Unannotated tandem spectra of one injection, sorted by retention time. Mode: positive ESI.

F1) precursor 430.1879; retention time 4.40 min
    Peak m/z     Relative
    110.0709         1223
    158.0840         1251
    171.0940         1151
    177.0640          820
    256.9638          849
    288.1092          863
    310.1458         1194
    316.1497          834
    345.6647         1770
    346.1815         1569
    381.1896         1353
    394.1941        10000
    394.6964         1655
    430.1893         2532

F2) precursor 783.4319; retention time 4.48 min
    Peak m/z     Relative
     84.0471         1338
    169.1319         1403
    197.1292         1520
    200.1381         1755
    227.1013         4304
    270.1461         1777
    308.1986         1263
    342.1824         1349
    344.1800        10000
    455.2673         2590
    472.2950         1606
    583.3292         5698
    584.3254         1542
    638.3545         1970

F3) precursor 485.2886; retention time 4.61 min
    Peak m/z     Relative
     76.0405          861
    158.0801          972
    199.1471         1376
    213.1637         1929
    227.1429         1992
    241.1973          823
    319.2416         1567
    337.2523         5610
    338.2570         1678
    412.2848        10000
    413.2855         3438
    414.2908         1052
    430.2975         1663
    470.2890         1780

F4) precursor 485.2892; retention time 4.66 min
    Peak m/z     Relative
    158.0801         1292
    159.1156          792
    209.1307         1960
    225.1639          671
    227.1416         2083
    319.2409         2737
    320.2452         1025
    337.2516         5835
    338.2556         1704
    412.2832        10000
    413.2867         4089
    430.2954         1624
    468.2430          651
    470.2865         1194

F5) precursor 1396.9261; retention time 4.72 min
    Peak m/z     Relative
    337.2522          201
    412.2846         2749
    413.2875          668
    430.2952         4607
    431.2986         1187
    448.3055         3633
    449.3091          970
    466.3160        10000
    467.3195         2603
    468.3230          464
    931.6241         2810
    932.6278         1764
    933.6302          523

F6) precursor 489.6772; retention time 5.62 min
    Peak m/z     Relative
    268.0966         3640
    269.1032          495
    280.0628          451
    305.0799         1719
    314.0845         1366
    319.0972         4165
    328.1020         3650
    329.1075          435
    333.1117        10000
    334.1140         1163
    342.1170         8589
    343.1223         1216
    370.0941          552
    489.6776         1066

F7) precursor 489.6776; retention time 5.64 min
    Peak m/z     Relative
    268.0962         2401
    269.1005          447
    280.0637          359
    305.0826         1028
    314.0849         1188
    319.0952         2986
    320.1013          429
    328.1013         2659
    333.1111        10000
    334.1160          846
    342.1161         6343
    343.1217          690
    370.0945          337
    489.6782         1166

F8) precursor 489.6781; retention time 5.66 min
    Peak m/z     Relative
    268.0966         2695
    269.0988          416
    280.0625          591
    298.0735          450
    305.0801         1437
    314.0864         1879
    319.0965         3428
    328.1020         2839
    333.1118        10000
    334.1153          809
    342.1169         6689
    343.1201         1035
    370.0958          471
    489.6772         1105

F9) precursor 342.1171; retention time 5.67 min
    Peak m/z     Relative
     85.1062          503
    179.1074          479
    184.1131          551
    186.2245          559
    201.2146          583
    212.1059         1118
    213.1091          950
    256.0384          711
    268.0968        10000
    269.1017         1078
    280.0660          615
    314.0450          854
    326.0448          927
    340.3610         1549

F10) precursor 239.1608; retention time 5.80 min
    Peak m/z     Relative
     98.9752        10000
    109.1044          476
    116.9877          670
    131.9919          335
    140.0021          467
    141.9579          379
    155.9871          388
    156.8925         1039
    158.0108          617
    173.9861          379
    186.0557          388

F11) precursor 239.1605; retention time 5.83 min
    Peak m/z     Relative
     98.0590          492
     98.9759        10000
    114.0210          582
    116.9866         2822
    118.0586          703
    140.0033          823
    144.9920          472
    147.0809          442
    157.8887          743
    157.9096          572
    158.0205          743
    159.0020          532
    163.1092          472
    180.9756          442

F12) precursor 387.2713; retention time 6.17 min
    Peak m/z     Relative
     95.0607          404
     98.9849          592
    136.0629          412
    173.0002          325
    187.2235          354
    191.1014          354
    194.9813         1740
    195.1046          368
    206.1553          404
    269.8623          347
    295.2261          325
    328.1281          347
    368.3134          534
    387.2708        10000

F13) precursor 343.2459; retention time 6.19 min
    Peak m/z     Relative
    110.0691          839
    136.0722          429
    141.9895          450
    181.1174          501
    186.2219         1196
    189.0285          440
    206.0716          522
    226.2071          562
    240.2310         1605
    263.1673          470
    271.1806          522
    275.6971          593
    341.3703          757
    343.2460        10000

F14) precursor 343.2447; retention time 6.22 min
    Peak m/z     Relative
     97.0993         1214
    109.1012          650
    131.0490          867
    133.1062          751
    140.0697          693
    156.1500          708
    157.8980          621
    162.1436          853
    170.0028          737
    186.2232          621
    231.9569          708
    240.2326         2659
    316.9690          665
    343.2472        10000

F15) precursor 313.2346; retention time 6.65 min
    Peak m/z     Relative
    109.0995          657
    111.0451          632
    135.1152          528
    142.0028          670
    151.1543         1057
    168.8878          593
    181.1258          696
    187.1092          567
    196.1109          670
    207.0334          541
    235.1281          593
    268.0970         1637
    304.9921          721
    313.2345        10000

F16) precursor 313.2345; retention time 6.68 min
    Peak m/z     Relative
    105.0722          570
    146.0666          458
    150.0244          529
    157.0838          509
    170.9955          519
    184.1108          448
    194.8828          570
    210.0810          926
    212.1983          498
    235.1664          468
    240.0979          498
    268.0963         2380
    269.0925          682
    313.2353        10000

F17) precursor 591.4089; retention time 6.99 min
    Peak m/z     Relative
     70.0712          239
    123.0381          157
    153.0063          180
    165.0937          141
    179.1419          157
    249.1077          220
    254.9245          141
    296.1109          151
    315.1573          167
    358.1167          141
    368.1971          151
    439.2544          148
    589.4540          154
    591.4077        10000

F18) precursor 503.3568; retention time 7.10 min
    Peak m/z     Relative
     84.0825          484
     86.0981          457
    163.0689          639
    197.0821         1114
    239.8318          420
    289.1334          438
    321.6724          447
    343.2153          521
    371.2668          447
    417.2176          420
    434.2312          402
    461.2671          548
    501.3315          457
    503.3577        10000

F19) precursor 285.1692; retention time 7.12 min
    Peak m/z     Relative
     79.0553          557
    118.9987         2451
    121.0129        10000
    122.9915          713
    123.0110          631
    131.9569          574
    137.0083         3738
    138.0079         1172
    152.0594          525
    153.0024          525
    169.0166          516
    182.0932          541
    203.0914         1812
    219.0848          582

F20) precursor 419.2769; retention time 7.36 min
    Peak m/z     Relative
     98.0247          382
    141.1299          382
    151.0383          439
    152.9657          401
    155.0681          458
    163.1458          439
    210.0803         1414
    244.1374          401
    269.0744          411
    293.1387         1309
    310.3110          411
    318.1389          382
    358.0699          382
    419.2762        10000

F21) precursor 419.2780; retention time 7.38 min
    Peak m/z     Relative
     84.0809          537
    104.0696          671
    111.0449          739
    138.0572          550
    142.0598         1020
    149.1327         1194
    184.0744          550
    210.0779         1571
    212.0765          564
    225.0910          564
    247.1449          912
    300.0880          577
    333.1719          631
    419.2774        10000

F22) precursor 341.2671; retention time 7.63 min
    Peak m/z     Relative
     81.0712          721
     93.0567          736
     97.0640          721
     97.0996          635
    105.0335          880
    109.1012          649
    133.0625          577
    147.0809          793
    176.0665         1154
    210.0770         1804
    212.1478          548
    252.1926          563
    282.2817          664
    341.2645        10000

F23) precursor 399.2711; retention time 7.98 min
    Peak m/z     Relative
     71.0739         1116
     71.0872          675
     74.9380          620
     95.0873          565
    141.1265          688
    161.1313          537
    163.1477          771
    169.0457          592
    187.0020          648
    221.0445          620
    311.2949          551
    319.1451          579
    357.1442          634
    399.2721        10000

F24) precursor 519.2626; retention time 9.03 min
    Peak m/z     Relative
    102.0652          424
    124.0866          374
    136.0594          441
    161.1318          549
    178.8854          382
    199.1502          366
    210.0822          457
    331.1665          407
    345.2456          382
    433.2971          366
    473.3710          366
    517.2734          549
    517.3404          524
    519.2617        10000

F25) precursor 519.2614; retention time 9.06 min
    Peak m/z     Relative
    132.1057          316
    138.1351          344
    179.1043          344
    197.0781          309
    213.9517          323
    277.1055          316
    282.8191          438
    303.2741          330
    307.1078          330
    308.1122          438
    311.1214          344
    313.2689          337
    364.1762          309
    519.2613        10000

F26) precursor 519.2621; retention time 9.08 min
    Peak m/z     Relative
    101.0721          478
    104.9933          338
    161.0572          290
    184.8883          405
    232.0575          556
    243.1544          387
    245.1250          284
    255.1246          453
    267.0202          290
    340.1800          296
    363.2208          284
    476.3513          302
    517.3818          574
    519.2617        10000

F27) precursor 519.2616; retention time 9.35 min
    Peak m/z     Relative
    108.0528          200
    137.0582          216
    176.0681          250
    203.0230          208
    232.0637          266
    233.1864          173
    255.1233          193
    292.1990          189
    355.1469          204
    364.1786          466
    389.2591          181
    479.2753          185
    517.4382          196
    519.2595        10000

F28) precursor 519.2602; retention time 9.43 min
    Peak m/z     Relative
    107.0487          214
    136.0684          299
    178.8808          343
    195.1004          196
    209.0819          192
    210.0791          464
    215.1808          183
    314.1492          312
    316.9995          178
    347.2639          223
    364.1760          343
    381.2997          254
    476.1898          201
    519.2617        10000

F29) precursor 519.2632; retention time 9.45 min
    Peak m/z     Relative
     86.0981          183
    101.0624          215
    123.0436          219
    170.2018          161
    177.0869          170
    198.1134          141
    234.1992          196
    280.2351          154
    309.1138          154
    319.1978          145
    364.1771          161
    379.0398          167
    477.3103          148
    519.2609        10000

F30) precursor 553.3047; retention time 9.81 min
    Peak m/z     Relative
    127.1514          238
    232.0612          298
    236.1283          368
    254.0484          225
    307.1068          570
    363.1738          692
    364.1742          278
    413.2697          242
    419.2364          358
    420.2353          219
    550.6280          801
    551.3979          351
    551.6342         3386
    553.3052        10000

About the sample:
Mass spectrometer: impact
Study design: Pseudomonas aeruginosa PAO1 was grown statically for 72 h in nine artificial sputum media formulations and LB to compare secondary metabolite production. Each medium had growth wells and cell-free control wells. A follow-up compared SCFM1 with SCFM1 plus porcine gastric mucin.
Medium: LB
Run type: medium control
Setting: static 24-well plate, 37 C
Time: 72 h
Title: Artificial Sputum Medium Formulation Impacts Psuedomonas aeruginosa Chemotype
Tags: artificial sputum medium, ASM, Biofilm
